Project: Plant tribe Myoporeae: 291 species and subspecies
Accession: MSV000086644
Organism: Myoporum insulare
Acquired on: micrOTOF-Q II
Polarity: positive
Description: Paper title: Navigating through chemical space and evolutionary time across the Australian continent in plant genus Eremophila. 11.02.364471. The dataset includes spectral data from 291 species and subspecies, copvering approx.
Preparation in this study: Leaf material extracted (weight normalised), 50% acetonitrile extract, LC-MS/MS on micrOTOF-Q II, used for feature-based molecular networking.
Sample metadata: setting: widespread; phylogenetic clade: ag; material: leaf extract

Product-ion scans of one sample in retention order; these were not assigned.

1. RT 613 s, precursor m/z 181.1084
67.0527 12
69.0323 7
69.0711 20
77.0393 17
79.0547 33
81.0676 29
83.0858 5
91.0544 41
93.0692 100
94.0737 5
95.0864 25
105.0700 24
107.0864 69
108.0890 8
111.0466 15
111.0808 7
117.0695 5
119.0849 20
120.0965 10
121.0649 23
121.1017 32
125.0582 6
130.0757 6
134.0731 5
135.1178 58
139.0739 8
145.1024 16
163.1103 28

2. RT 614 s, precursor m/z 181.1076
59.0533 13
69.0352 9
69.0727 13
77.0376 17
79.0538 31
81.0701 19
83.0476 11
91.0545 45
93.0696 73
94.0785 11
95.0851 47
97.0653 17
105.0688 38
107.0871 100
111.0501 10
111.0791 9
117.0756 11
119.0856 28
121.0654 21
121.1004 66
122.0726 11
123.0763 12
125.0597 10
130.0820 8
135.1156 80
139.0766 10
145.1033 10
163.1137 32

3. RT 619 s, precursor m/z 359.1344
67.0578 4
81.0713 5
83.0092 7
93.0688 8
95.0546 4
95.0858 73
96.0903 14
225.0733 4
227.0790 6
228.0726 4
230.0524 8
231.0667 100
232.0719 25
243.0687 12
244.0647 8
245.0835 25
246.0825 4
255.0601 5
256.0984 4
257.0789 6
279.1366 9
280.1467 5
307.1302 6
313.1665 4
325.1456 14
326.1353 7
327.1258 7

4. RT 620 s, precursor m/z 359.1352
67.0563 8
95.0855 55
227.0743 4
230.0577 5
231.0648 100
232.0691 11
243.0566 4
243.1054 5
244.0748 6
245.0834 15
255.0667 4
267.0998 3
279.1365 8
307.1301 6
325.1454 12
326.1500 5
327.1154 6

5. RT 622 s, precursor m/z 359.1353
67.0545 7
95.0859 73
96.0888 8
227.0699 7
230.0553 4
231.0658 100
232.0679 16
241.0850 4
243.0640 6
244.0706 8
245.0788 16
265.1194 3
279.1383 3
307.1293 6
325.1420 17
326.1426 4
327.1217 5

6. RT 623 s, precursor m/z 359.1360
67.0524 6
85.0640 4
93.0687 4
95.0862 76
96.0890 4
227.0912 4
230.0533 8
231.0649 100
232.0694 14
241.0840 4
243.0759 4
244.0700 6
245.0821 15
245.1325 4
255.0594 4
259.0648 4
265.1172 7
267.1055 3
269.0878 4
279.1417 7
283.0885 4
295.1331 3
307.1307 7
309.0989 3
323.1279 4
325.1440 16
326.1512 3
327.1251 4

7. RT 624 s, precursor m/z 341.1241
83.0111 9
97.0229 9
217.0744 10
225.1490 9
231.0637 11
241.0882 11
242.1006 10
244.0697 35
253.0907 10
254.0894 10
255.0649 20
256.0497 9
267.1414 14
269.0794 12
281.1133 12
288.2455 9
295.1345 30
296.1281 14
313.1460 29
323.1244 100
324.1183 11

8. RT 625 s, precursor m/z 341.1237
69.0374 7
83.0128 14
200.9827 9
212.1122 7
230.0555 7
231.0672 11
239.1042 9
241.0798 10
243.0678 8
244.0755 22
253.0838 10
254.0618 7
255.0789 13
256.0749 11
267.1385 18
281.0570 7
295.1317 63
296.1281 12
299.1372 10
305.1044 7
313.1467 30
313.1871 15
313.2346 8
323.1285 100
324.1334 23
324.1953 7
332.9694 7

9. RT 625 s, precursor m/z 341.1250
83.0148 14
187.0684 8
203.0686 9
225.0878 7
228.1135 7
231.0671 20
239.1089 10
244.0733 21
244.1184 8
245.0827 10
253.1076 19
255.0659 28
256.0651 12
257.0846 11
258.0831 7
262.1029 8
263.0980 11
267.1368 22
269.0722 12
271.1002 8
281.1267 10
290.0801 7
295.1302 40
296.1418 12
313.1374 26
313.3186 7
323.1277 100
324.1328 34

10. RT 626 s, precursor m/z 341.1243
83.0111 17
239.1060 10
241.0813 9
243.0596 6
244.0768 13
245.0801 13
253.0904 11
255.0691 15
256.0961 11
257.0758 13
263.1052 7
267.1372 11
269.0798 13
281.1169 11
295.1361 39
299.1105 10
305.2896 6
306.9503 7
313.1458 22
314.1416 10
323.1294 100
324.1382 15
325.1439 6

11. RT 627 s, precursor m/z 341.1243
229.0779 9
231.0676 17
239.1278 12
243.0675 9
244.0703 21
244.1231 6
253.0892 7
255.0558 11
256.0737 8
257.0845 14
262.1065 7
267.1370 15
269.0739 7
280.1243 8
281.1161 15
295.1285 47
296.1592 6
299.1341 6
306.1189 6
313.1365 29
323.1253 100
324.1345 30
325.1289 6

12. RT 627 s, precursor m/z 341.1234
83.0153 12
227.0821 9
231.0668 16
244.0804 22
245.0792 9
253.0916 15
253.1298 14
254.0897 14
255.0802 21
256.0717 10
257.0799 30
267.0943 13
267.1385 15
268.1022 9
269.0739 10
269.1168 13
277.1260 13
281.1292 11
283.0904 22
295.1312 53
305.1497 9
313.1435 40
323.1257 100
324.1329 31
325.1262 9

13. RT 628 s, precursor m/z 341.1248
83.0106 12
231.0737 15
244.0747 17
245.0576 26
249.1305 9
255.0667 25
256.0725 20
257.0877 9
267.1353 15
269.0842 29
285.1139 9
295.1325 42
296.1284 19
299.1233 9
313.1479 22
314.1454 17
323.1285 100
324.1294 29

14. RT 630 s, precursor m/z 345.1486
83.0135 7
95.0848 6
229.0536 5
231.0640 13
243.0618 20
245.0461 100
245.1679 5
246.0462 14
253.1170 5
255.0644 32
256.0751 20
257.0823 84
258.0843 14
258.1427 6
259.0904 13
259.1414 4
270.1118 4
271.0967 5
273.0864 11
281.1127 6
285.0685 4
285.1121 29
285.2268 6
286.1122 8
309.1089 5
327.1205 77
328.1268 24
329.1371 5

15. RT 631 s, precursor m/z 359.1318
77.0321 3
95.0857 4
96.0861 4
188.0860 3
216.0929 4
231.0615 9
243.0661 28
244.0726 100
245.0731 25
256.0924 3
295.1294 6
301.1119 6

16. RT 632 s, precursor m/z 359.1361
230.0564 5
231.0646 5
243.0639 22
244.0739 100
245.0800 17
251.1618 3
256.0701 3
257.0785 4
269.0873 3
271.0819 3
301.1115 5
341.1344 3

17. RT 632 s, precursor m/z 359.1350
95.0866 6
216.0787 4
231.0678 10
243.0661 25
244.0751 100
244.1878 3
245.0759 23
246.1092 3
255.0622 3
256.0694 4
257.0729 3
301.1140 8
342.1515 3

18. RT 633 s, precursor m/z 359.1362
83.0098 4
95.0865 7
122.0779 3
216.0818 3
225.0811 4
227.0700 3
231.0688 4
232.0700 3
243.0651 33
244.0736 100
244.1594 5
245.0765 22
246.0980 4
255.0979 4
256.0685 4
270.0909 7
271.1004 4
301.1104 4
325.1845 3
326.1857 3

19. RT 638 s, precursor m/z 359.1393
93.0710 3
117.8978 3
177.0986 3
204.0829 4
216.0694 6
231.0619 4
243.0621 21
244.0731 100
245.0773 16
246.1003 4
246.1454 3
256.0666 5
256.1022 4
259.0703 3
301.1171 8
325.1641 3
340.1153 4

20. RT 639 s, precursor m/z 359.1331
69.0369 3
216.0811 5
230.0589 3
231.0664 5
243.0643 19
244.0743 100
245.0812 17
246.0813 3
253.0892 4
255.1075 4
256.0681 5
301.1024 8
339.1269 5

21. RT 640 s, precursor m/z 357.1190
69.0338 8
83.0113 6
188.0845 4
216.0826 5
227.0714 5
230.0587 4
231.0768 6
243.0665 22
244.0733 100
244.2346 3
245.0743 12
255.0598 8
256.0761 4
265.0815 5
271.0999 4
279.0974 4
301.0971 5
321.1111 5
339.1221 30
340.1305 5
340.1942 5

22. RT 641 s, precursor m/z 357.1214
69.0307 11
69.0689 5
83.0115 5
216.0779 7
230.0467 6
231.0630 17
240.0281 7
243.0626 23
244.0719 100
245.0728 32
253.0851 9
253.1330 6
254.0875 9
255.0672 18
256.0795 13
269.0791 8
270.1124 7
271.1546 10
275.1045 6
293.1188 9
296.1028 7
301.1027 9
302.1006 8
311.1402 5
321.1114 18
339.1223 55
340.1285 12
341.1086 6

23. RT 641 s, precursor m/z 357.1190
69.0347 11
159.1164 6
227.0994 6
230.0596 7
231.0637 17
243.0698 24
244.0711 100
245.0790 10
250.1691 6
251.1053 6
254.0855 6
255.0668 18
279.1077 6
289.1877 5
293.1207 10
299.1303 6
301.1006 8
321.1246 12
339.1240 34
340.1565 9
341.1365 7

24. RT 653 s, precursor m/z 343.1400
67.0578 9
71.0481 15
81.0701 10
83.0140 29
95.0844 57
187.0757 15
203.0685 15
227.0720 10
228.0693 9
231.0643 100
237.0755 9
241.0966 15
243.0699 29
244.0712 54
245.0798 59
253.0864 19
255.0933 39
256.0978 10
256.1282 15
257.0810 31
259.1036 11
271.0974 79
299.1587 11
301.1433 12
307.1382 20
325.1461 51
326.1517 12
327.1633 21

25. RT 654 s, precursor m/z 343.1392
83.0132 27
85.0639 9
95.0868 37
187.0748 8
203.0653 10
227.0733 10
227.1372 8
229.0888 10
231.0655 100
241.0875 11
243.0610 22
243.1025 14
244.0733 48
245.0812 42
253.0906 8
255.1042 22
257.0839 22
259.1031 14
265.1183 9
269.0825 11
271.0983 59
272.1036 12
279.1404 14
297.1525 9
307.1274 10
325.1442 39
326.1483 9
327.1646 26

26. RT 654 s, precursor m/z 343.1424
83.0138 28
95.0864 34
187.0757 16
188.0802 10
215.0647 12
225.0901 9
227.0761 13
229.0776 12
231.0694 100
232.0687 13
241.0854 10
243.0694 34
244.0767 49
245.0819 52
246.0835 9
253.0836 14
255.1056 26
256.1037 12
257.0807 24
259.0974 27
271.0963 79
272.1088 19
279.1370 13
307.1388 24
325.1426 43
326.1589 14
327.1634 34
341.1404 12

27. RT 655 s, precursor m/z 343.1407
83.0128 36
95.0866 51
187.0782 13
215.0650 12
217.0890 12
227.0683 10
229.0863 14
231.0637 100
232.0685 18
241.0892 24
243.0630 20
244.0762 46
245.0794 46
250.1078 11
251.1381 11
253.0847 20
255.1035 47
257.0744 26
257.1250 11
258.0873 11
271.0987 86
273.1101 15
279.1413 11
279.1870 12
307.1317 13
325.1436 39
326.1414 11
327.1570 40

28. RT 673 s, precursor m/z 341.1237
69.0342 39
69.0713 5
70.0362 6
83.0120 11
97.0637 22
109.0631 5
173.0572 12
198.0547 6
213.0896 6
217.0809 8
227.0744 10
227.0984 12
228.0696 7
229.0832 13
231.0662 34
232.0682 6
243.0809 8
244.0704 21
245.0830 100
246.0815 28
253.0960 5
254.0921 5
255.0593 12
255.1026 18
257.0819 54
258.0889 6
295.1309 10
323.1255 6

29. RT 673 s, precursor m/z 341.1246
69.0351 45
83.0124 7
93.0703 5
97.0658 34
173.0587 6
185.0935 5
198.0802 4
211.0730 5
213.0912 4
217.0894 7
225.0938 5
227.0767 11
227.0969 12
229.0876 5
231.0660 35
232.0681 9
232.1108 4
244.0785 13
245.0816 100
246.0851 13
254.1088 5
255.1053 8
257.0829 31
258.0811 9
277.1238 6
280.0953 5
295.1312 5
323.1392 7

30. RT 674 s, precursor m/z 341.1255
69.0343 61
70.0389 4
83.0119 19
93.0739 8
97.0652 31
173.0610 10
199.0763 6
203.0680 4
213.0919 5
215.0651 4
227.0664 9
227.1003 13
229.0893 8
231.0643 41
232.0707 6
243.0653 10
244.0737 18
245.0804 100
246.0862 18
255.1029 12
257.0791 41
258.0901 13
267.1421 7
277.1233 4
295.1222 5
305.1157 5
323.1301 10
323.1789 4

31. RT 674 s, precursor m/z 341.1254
69.0340 49
83.0129 10
93.0690 6
95.0838 3
97.0651 29
109.0683 3
213.0887 4
215.0663 4
217.0783 4
217.1064 3
227.0711 8
227.0975 11
228.1012 3
229.0826 7
231.0638 32
232.0699 7
244.0744 17
245.0814 100
246.0861 14
247.0963 4
255.0629 8
255.0984 8
257.0829 35
258.0844 6
281.1151 5
295.1285 7
305.1270 4
323.1290 10

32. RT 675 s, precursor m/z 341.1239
69.0334 50
70.0368 4
83.0126 16
93.0686 6
97.0652 25
173.0552 8
185.1111 4
203.0674 5
213.0870 5
215.0750 5
217.0805 5
227.0715 12
227.1055 7
229.0802 5
231.0662 36
232.0719 5
233.0804 3
244.0767 23
245.0827 100
246.0933 10
255.0969 14
257.0807 36
258.0925 9
271.0953 4
295.1360 9
296.1225 3
323.1251 12
324.1238 4

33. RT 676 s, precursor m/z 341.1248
69.0331 45
81.0681 3
83.0133 10
93.0711 4
97.0656 25
109.0631 3
173.0658 3
213.0886 5
217.0893 3
227.0691 7
227.1038 10
229.0904 6
231.0682 28
232.0688 6
243.0645 4
244.0746 11
245.0814 100
246.0816 13
247.0851 4
254.0879 6
255.1012 12
257.0839 27
258.0877 5
267.1357 5
281.1160 4
295.1304 6
305.1116 3
323.1230 8

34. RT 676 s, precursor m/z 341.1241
69.0326 42
70.0353 3
83.0126 12
93.0722 4
97.0661 22
98.0666 5
113.0582 4
173.0628 4
189.0909 4
213.0866 6
217.0896 5
227.0953 12
229.0866 8
231.0696 35
232.0688 6
243.0558 9
244.0751 16
245.0810 100
246.0861 11
255.0665 8
255.1073 10
257.0812 34
295.1382 4
323.1233 10
324.1424 3

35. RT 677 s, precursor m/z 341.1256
69.0333 53
83.0106 11
93.0712 8
97.0662 25
111.0776 5
203.0584 5
209.0885 6
213.0920 7
215.0681 4
217.0861 7
218.1073 4
225.0985 5
227.0728 9
229.0917 6
231.0656 33
232.0612 9
243.0640 5
244.0747 26
245.0815 100
246.0834 22
254.0915 6
255.0968 16
257.0836 46
258.0840 8
262.1007 5
277.1186 6
295.1390 8
323.1309 8

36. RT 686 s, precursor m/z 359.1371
67.0591 6
71.0483 15
81.0699 7
183.1057 6
213.1429 6
227.0700 7
229.1095 8
231.0703 8
243.1050 6
244.0630 12
245.0801 14
253.0858 10
255.0643 55
256.0642 20
257.0826 37
269.0914 7
271.0945 17
272.1013 8
295.1354 12
299.1218 7
301.1442 11
302.1461 6
323.1281 30
324.1282 6
341.1397 100
342.1435 12
343.1553 17
359.1401 22

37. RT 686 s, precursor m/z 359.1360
71.0484 11
83.0132 8
187.0689 7
227.0759 11
229.0827 7
231.0709 11
241.0828 5
243.0668 5
244.0739 10
245.0446 12
245.0830 6
253.0878 10
255.0675 42
256.0724 12
257.0822 29
257.1234 8
269.0811 16
270.0876 6
271.0999 19
285.0719 6
295.1362 12
299.1248 7
301.1375 7
313.1369 12
323.1229 30
341.1398 100
342.1460 32
343.1534 12

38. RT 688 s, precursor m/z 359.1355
71.0486 14
81.0700 6
83.0122 6
227.0706 5
231.0663 17
232.0769 4
243.0704 7
244.0715 8
245.0475 5
245.0812 12
253.0854 13
255.0668 46
256.0692 10
257.0895 9
269.0804 8
270.0836 4
271.0983 23
272.1043 5
283.0999 4
295.1338 7
299.1280 4
305.1219 3
313.1492 9
323.1253 24
324.1340 7
341.1395 100
342.1421 24
343.1508 4

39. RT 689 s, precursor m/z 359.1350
71.0504 9
81.0697 3
227.0705 5
231.0664 14
243.0667 4
244.0737 5
245.0468 6
245.0749 8
253.0880 8
255.0667 38
256.0717 6
257.0798 6
269.0829 8
270.0894 3
271.0989 20
272.0989 3
273.0742 3
283.0952 5
295.1376 7
299.1287 5
313.1451 5
323.1271 18
324.1264 6
341.1375 100
342.1396 22
343.1485 5

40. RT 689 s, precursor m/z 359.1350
71.0486 7
81.0695 5
83.0123 5
231.0659 17
243.0664 5
244.0731 6
245.0463 6
245.0779 11
253.0878 9
255.0650 37
256.0713 6
257.0840 4
269.0836 6
271.0958 18
272.1013 6
273.0822 3
283.0983 5
295.1299 8
299.1221 5
313.1431 8
323.1280 22
324.1263 5
341.1385 100
342.1436 22
343.1454 4

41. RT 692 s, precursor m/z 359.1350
71.0484 14
81.0680 4
83.0112 8
227.0751 4
231.0651 15
243.0630 4
243.1048 4
244.0684 7
245.0464 7
245.0788 10
253.0891 11
255.0647 41
256.0694 7
257.0870 5
269.0849 10
271.0966 15
272.1062 5
273.0840 4
283.1064 3
285.0828 4
295.1352 8
299.1271 4
305.1182 3
313.1444 7
323.1252 23
324.1334 4
341.1394 100
342.1391 24

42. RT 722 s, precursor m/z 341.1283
212.0902 6
229.1502 7
231.0637 11
232.0687 8
244.0704 7
245.0416 67
246.0474 11
259.0611 100
260.0646 14
284.1698 8
308.1321 7
323.1367 6
324.1311 9

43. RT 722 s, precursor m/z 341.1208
93.0682 6
231.0599 12
245.0443 56
246.0527 12
253.1151 6
259.0599 100
260.0615 14
285.1278 5
295.1300 10
296.1626 6
323.1327 10
324.1327 7

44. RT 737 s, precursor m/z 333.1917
173.0990 6
175.0811 4
187.0739 5
189.0894 3
191.1076 23
211.1083 3
217.1166 5
227.1167 4
229.1252 100
230.1262 11
231.1355 5
231.1725 4
243.1422 9
259.1323 4
297.1823 3
315.2081 6

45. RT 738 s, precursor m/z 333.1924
173.0928 6
187.0759 3
189.0889 3
191.1077 21
192.1129 4
211.1108 4
217.1174 4
227.1031 6
229.1232 100
230.1253 20
231.1363 6
241.1193 4
243.1384 9
287.2035 3
297.1851 7
315.1939 5

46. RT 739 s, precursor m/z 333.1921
173.0979 4
187.0746 3
191.1064 22
192.1093 4
211.1124 3
217.1239 5
227.1081 3
229.1223 100
230.1253 16
231.1358 4
241.1193 5
243.1396 7
287.2011 6
297.1805 5
315.1959 4

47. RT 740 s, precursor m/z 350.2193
71.0495 10
99.0432 18
105.0686 12
107.0838 11
109.0999 15
119.0522 12
125.0988 11
137.0583 14
145.1023 25
161.0925 8
163.1113 17
164.1120 9
171.0794 11
173.0956 67
177.0879 10
189.0946 17
191.1073 100
192.1088 21
201.1402 13
217.1228 12
217.1528 10
227.1075 16
229.1246 39
230.1304 10
241.1261 10
297.1875 10
315.1971 54
316.2009 17

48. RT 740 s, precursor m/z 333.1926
171.0829 3
191.1079 16
199.1135 3
211.1086 4
217.1237 4
227.1112 3
229.1227 100
230.1242 13
231.1355 6
241.1221 4
243.1407 7
287.1997 4
297.1840 5
315.1943 4

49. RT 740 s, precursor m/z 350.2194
99.0465 8
105.0701 11
109.1000 14
125.0961 9
137.0602 12
145.1017 18
151.0824 9
159.0809 9
163.1106 21
171.0773 19
173.0972 59
174.0994 9
177.0921 7
189.0885 13
191.1084 100
192.1106 18
199.1100 9
211.1062 10
213.1572 9
215.1085 7
217.1230 15
227.1064 13
229.1261 28
241.1256 9
241.1534 13
297.1874 15
315.1965 46
316.2043 14

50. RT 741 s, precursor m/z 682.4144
173.0947 3
191.1070 27
192.1077 5
229.1245 7
315.1945 100
315.2958 3
316.1938 24
317.1975 4
333.2059 28
334.2077 5
350.2339 13

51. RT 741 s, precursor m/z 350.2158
69.0688 7
99.0436 7
105.0685 14
107.1020 8
125.0954 10
137.0628 7
145.1020 18
157.1025 8
163.1143 9
171.0854 7
173.0964 69
174.1045 10
175.0735 7
185.0990 9
189.0938 14
191.1079 100
192.1147 19
201.0884 7
213.1521 7
227.1056 16
227.1389 13
229.1240 31
230.1302 7
231.1313 9
259.1571 9
297.1910 13
315.1942 47
316.2042 11
